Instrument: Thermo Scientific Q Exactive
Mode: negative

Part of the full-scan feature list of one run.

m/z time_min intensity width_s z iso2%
215.092 1.95 3.0e5 7 - -
187.061 1.95 1.8e5 5 - -
180.924 1.97 2.3e5 20 - -
141.071 1.98 4.0e5 2 1 -
204.971 1.98 1.6e5 38 - -
187.097 2.00 1.7e5 16 - -
147.946 2.01 1.7e5 29 - -
234.976 2.03 9.0e5 101 - -
217.003 2.04 1.4e6 93 1 2
201.025 2.04 2.3e5 93 - -
179.038 2.04 1.9e5 111 - -
141.070 2.13 2.5e5 3 - -
140.964 2.16 3.3e5 2 - -
140.963 2.19 3.9e5 6 1 -
141.071 2.22 3.9e5 3 - -
141.071 2.27 4.0e5 4 - -
140.963 2.35 3.8e5 4 - -
140.964 2.37 2.9e5 4 - -
141.071 2.41 3.9e5 5 - -
117.056 2.42 1.5e6 10 1 1
140.963 2.45 3.7e5 2 1 -
140.964 2.47 3.5e5 5 1 -
141.070 2.51 3.8e5 8 1 -
125.899 2.53 2.3e5 91 - -
140.963 2.54 3.4e5 3 - -
134.865 2.54 3.4e5 48 - -
123.902 2.55 7.8e5 88 - -
132.868 2.55 6.2e5 47 - -
96.970 2.56 3.3e5 9 - -
134.866 2.56 2.1e5 53 - -
119.947 2.56 2.0e5 9 - -
160.842 2.56 1.7e5 6 - -
125.900 2.57 3.3e5 87 - -
140.964 2.57 3.2e5 4 - -
116.973 2.57 1.9e5 13 - -
162.839 2.57 1.7e5 5 - -
136.863 2.57 1.6e5 41 - -
140.963 2.64 3.7e5 4 - -
145.051 2.64 3.5e5 94 - -
183.066 2.67 3.7e5 7 1 -
